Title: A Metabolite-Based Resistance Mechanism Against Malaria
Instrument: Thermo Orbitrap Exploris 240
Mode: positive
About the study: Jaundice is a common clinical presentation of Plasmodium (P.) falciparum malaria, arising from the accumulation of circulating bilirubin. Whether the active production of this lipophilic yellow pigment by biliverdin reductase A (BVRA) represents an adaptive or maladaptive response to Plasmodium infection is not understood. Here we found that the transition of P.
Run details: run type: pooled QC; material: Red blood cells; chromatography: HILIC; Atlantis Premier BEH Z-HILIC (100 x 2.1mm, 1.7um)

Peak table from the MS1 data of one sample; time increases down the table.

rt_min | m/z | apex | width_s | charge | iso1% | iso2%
16.60 | 850.666 | 7.9e4 | 8 | - | - | -
16.61 | 723.334 | 3.0e5 | 4 | - | - | -
16.61 | 894.290 | 1.8e5 | 16 | - | - | -
16.61 | 721.096 | 1.8e5 | 16 | - | - | -
16.61 | 723.478 | 1.7e5 | 32 | - | - | -
16.61 | 758.299 | 1.6e5 | 11 | - | - | -
16.61 | 838.999 | 1.5e5 | 22 | - | - | -
16.61 | 888.114 | 1.4e5 | 11 | - | - | -
16.61 | 850.336 | 1.3e5 | 19 | - | - | -
16.61 | 805.843 | 1.1e5 | 12 | - | - | -
16.61 | 890.293 | 1.0e5 | 12 | - | - | -
16.61 | 890.232 | 8.3e4 | 5 | - | - | -
16.61 | 887.409 | 7.0e4 | 6 | - | - | -
16.61 | 801.104 | 6.9e4 | 6 | - | - | -
16.61 | 104.070 | 6.2e4 | 9 | - | - | -
16.63 | 892.352 | 2.2e5 | 20 | - | - | -
16.63 | 797.790 | 2.1e5 | 8 | - | - | -
16.63 | 759.751 | 2.0e5 | 10 | - | - | -
16.63 | 893.529 | 1.6e5 | 6 | - | - | -
16.63 | 842.055 | 1.4e5 | 7 | - | - | -
16.63 | 803.734 | 1.2e5 | 11 | - | - | -
16.63 | 859.965 | 9.0e4 | 6 | - | - | -
16.63 | 836.553 | 6.2e4 | 11 | - | - | -
16.64 | 798.421 | 3.5e5 | 7 | - | - | -
16.64 | 840.275 | 2.0e5 | 11 | - | - | -
16.64 | 892.587 | 1.2e5 | 7 | - | - | -
16.64 | 889.585 | 1.1e5 | 6 | - | - | -
16.64 | 837.887 | 9.9e4 | 7 | - | - | -
16.66 | 844.054 | 2.9e5 | 17 | 1 | 67 | 57
16.66 | 844.220 | 1.6e5 | 17 | - | - | -
16.66 | 760.400 | 1.2e5 | 11 | - | - | -
16.66 | 838.777 | 1.2e5 | 9 | - | - | -
16.66 | 888.233 | 1.1e5 | 12 | - | - | -
16.66 | 798.948 | 1.0e5 | 15 | - | - | -
16.66 | 889.465 | 8.1e4 | 10 | - | - | -
16.67 | 798.262 | 3.8e5 | 19 | - | - | -
16.67 | 842.221 | 2.2e5 | 34 | - | - | -
16.67 | 802.734 | 2.0e5 | 10 | - | - | -
16.67 | 847.163 | 1.9e5 | 14 | - | - | -
16.67 | 800.841 | 1.9e5 | 10 | 1 | 75 | -
